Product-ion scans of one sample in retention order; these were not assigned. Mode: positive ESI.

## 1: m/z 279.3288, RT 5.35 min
(149.129,10000) (167.061,410) (187.179,365) (191.068,455) (201.117,390) (205.163,5005) (219.124,7480) (223.152,291) (233.242,158) (243.150,275) (260.305,164) (261.235,284)

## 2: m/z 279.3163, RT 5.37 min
(149.140,10000) (169.900,372) (175.148,415) (196.117,203) (201.225,548) (204.761,698) (205.098,5537) (209.211,202) (219.128,6758) (223.131,684) (261.242,221) (263.229,256)

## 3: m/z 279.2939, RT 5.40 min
(111.148,268) (149.110,10000) (166.956,342) (169.211,152) (173.023,224) (191.095,139) (201.159,807) (205.198,4373) (219.141,7217) (223.193,590) (261.212,263)

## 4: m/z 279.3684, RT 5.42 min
(149.136,10000) (191.135,262) (201.142,444) (205.121,3167) (215.117,209) (219.140,5308) (223.232,1194) (243.117,372) (247.180,104)

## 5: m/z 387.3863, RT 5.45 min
(150.177,2322) (151.148,148) (152.185,629) (192.127,10000) (193.205,132) (194.117,1086) (196.199,425) (269.161,538) (277.174,338) (286.207,532) (310.155,223) (328.207,4417) (345.238,692) (369.325,139)

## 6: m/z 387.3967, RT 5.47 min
(123.106,137) (150.145,2720) (152.178,137) (192.147,10000) (194.120,657) (196.165,462) (269.154,793) (277.200,372) (286.206,211) (328.172,3674) (345.194,367) (346.182,160) (369.370,112) (378.242,188)

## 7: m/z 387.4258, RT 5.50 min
(122.162,175) (123.148,177) (132.119,308) (137.145,199) (150.186,2074) (152.174,718) (192.122,10000) (194.133,1028) (196.199,253) (269.107,319) (277.127,248) (286.213,191) (328.180,3372) (345.234,357)

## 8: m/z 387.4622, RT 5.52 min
(150.161,2214) (152.173,488) (192.142,10000) (193.140,177) (194.157,592) (196.193,558) (269.135,482) (277.246,584) (286.201,480) (310.173,293) (327.180,139) (328.218,4983) (345.220,279)

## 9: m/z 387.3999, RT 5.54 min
(150.165,2097) (152.166,549) (192.140,10000) (194.126,1172) (196.220,271) (269.138,584) (277.220,549) (286.237,388) (311.142,322) (328.161,4043) (329.212,107) (345.184,186)

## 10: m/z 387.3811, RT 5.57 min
(132.152,147) (150.159,3225) (152.147,1040) (179.148,166) (192.139,10000) (193.175,397) (194.166,1177) (196.170,388) (235.148,125) (269.140,295) (277.260,251) (310.207,239) (328.195,3718) (345.205,317)

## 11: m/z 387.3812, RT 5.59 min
(132.139,105) (150.174,3376) (152.176,431) (192.125,10000) (194.127,1130) (196.208,435) (269.164,602) (277.180,616) (286.239,267) (311.105,131) (328.193,3613) (345.270,238) (379.070,130)

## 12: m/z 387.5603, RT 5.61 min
(123.153,193) (150.193,2373) (151.172,166) (152.189,710) (192.143,10000) (194.193,690) (195.148,202) (196.214,404) (269.223,717) (277.274,393) (286.119,355) (328.187,4360) (329.130,266) (345.186,365)

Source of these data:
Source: Chlosyne lacinia
Study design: Plant-insect interaction between Tithonia diversifolia and the butterfly Chlosyne lacinia was profiled by untargeted LC-MS/MS. Extracts of plant leaves and of insect feces, larvae, pupae, butterflies and eggs were compared to follow how plant metabolites are processed.
Extract: methanol:water 7:3
Method: positive mode, ion trap
Project: C.lacinia e T. diversifolia
Keywords: LC-MS, Chlosyne lacinia, Tithonia diversifolia
